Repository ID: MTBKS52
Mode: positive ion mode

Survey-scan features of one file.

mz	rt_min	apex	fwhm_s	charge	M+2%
186.026	1.65	5.1e0	4	-	-
148.070	1.71	1.2e1	4	-	-
645.177	1.72	7.1e0	4	-	-
127.036	1.72	6.8e0	5	-	-
249.054	1.72	4.1e0	5	-	-
118.953	1.73	5.1e0	6	-	-
568.141	1.73	1.1e1	2	-	-
131.062	1.73	5.1e0	2	-	-
142.955	1.73	4.1e0	3	-	-
360.125	1.73	3.0e0	3	-	-
242.997	1.73	2.0e0	5	-	-
643.185	1.74	4.1e1	4	-	-
113.963	1.74	3.4e1	5	-	-
104.114	1.74	1.1e1	7	-	-
137.959	1.76	2.0e0	3	-	-
514.132	1.77	3.4e1	6	-	-
106.056	1.78	5.1e0	5	-	-
147.043	1.78	3.1e0	3	-	-
263.962	1.78	3.0e0	2	-	-
145.939	1.81	1.7e1	4	-	-
337.086	1.82	1.4e1	4	-	-
117.941	1.82	1.2e1	4	-	-
115.051	1.82	1.1e1	5	-	-
485.160	1.82	4.1e0	4	-	-
156.959	1.83	4.1e0	4	-	-
143.965	1.84	1.5e1	3	-	-
113.039	1.84	9.2e1	3	-	-
158.969	1.84	5.5e1	8	-	-
128.958	1.84	3.5e1	7	-	-
130.963	1.85	2.7e1	4	-	-
119.049	1.86	4.3e1	4	-	-
114.974	1.86	1.2e1	11	-	-
538.139	1.87	4.3e1	5	-	-
115.963	1.87	1.0e1	3	-	-
124.056	1.87	9.4e0	4	-	-
540.120	1.87	5.1e0	5	-	-
355.083	1.88	8.5e1	4	-	-
123.046	1.88	7.2e1	4	-	-
385.123	1.88	9.1e0	4	-	-
614.181	1.89	6.2e1	5	-	-
113.962	1.89	3.3e1	4	-	-
116.074	1.90	6.1e0	5	-	-
241.163	1.91	5.2e1	6	-	-
325.134	1.91	4.1e0	4	-	-
170.053	1.93	7.7e1	4	-	-
115.068	1.93	5.1e0	6	-	-
120.078	1.93	4.1e0	7	-	-
169.018	1.94	5.4e1	4	-	-
141.030	1.94	5.1e0	3	-	-
242.147	1.97	8.7e0	6	-	-
127.043	1.97	4.1e0	4	-	-
141.963	1.99	4.6e1	7	-	-
113.968	2.00	4.0e1	5	-	-
128.954	2.00	3.8e1	7	-	-
163.121	2.01	1.0e1	5	-	-
194.120	2.01	6.1e0	4	-	-
111.977	2.02	7.1e0	5	-	-
116.073	2.03	3.8e1	3	-	-
101.046	2.03	7.8e0	3	-	-
388.221	2.05	3.0e0	3	-	-
114.981	2.07	8.1e0	5	-	-
128.034	2.08	3.0e0	4	-	-
141.965	2.10	6.0e1	26	-	-
143.961	2.11	1.0e1	4	-	-
147.079	2.11	7.1e0	4	-	-
166.103	2.11	5.1e0	5	-	-
102.096	2.12	5.1e0	5	-	-
397.029	2.14	3.0e0	4	-	-
111.979	2.15	1.0e1	5	-	-
459.220	2.15	4.1e0	4	-	-
178.116	2.15	3.0e0	3	-	-
249.049	2.16	7.0e0	4	-	-
165.069	2.16	4.1e0	5	-	-
252.104	2.16	3.0e0	3	-	-
130.970	2.17	4.0e1	5	-	-
149.953	2.17	7.1e0	3	-	-
129.039	2.17	6.1e0	4	-	-
170.107	2.17	2.0e0	4	-	-
157.029	2.18	5.1e0	4	-	-
568.132	2.20	4.9e1	3	-	-
128.034	2.21	4.1e0	3	-	-
159.969	2.22	7.1e0	5	-	-
111.024	2.23	1.6e1	4	-	-
114.971	2.23	1.3e1	5	-	-
158.966	2.24	8.4e1	10	-	-
145.977	2.24	6.4e0	5	-	-
210.940	2.24	4.1e0	6	-	-
100.514	2.27	4.5e0	4	-	-
267.042	2.27	4.3e0	4	-	-
130.049	2.28	5.4e0	5	-	-
336.137	2.28	4.1e0	5	-	-
111.030	2.29	2.3e1	6	-	-
130.971	2.31	4.5e1	4	-	-
158.970	2.32	7.4e1	8	-	-
185.966	2.33	4.1e0	4	-	-
163.092	2.33	6.0e0	4	-	-
113.969	2.34	4.8e1	4	-	-
140.050	2.34	3.0e0	4	-	-
120.084	2.35	7.6e0	5	-	-
364.124	2.35	7.1e0	2	-	-
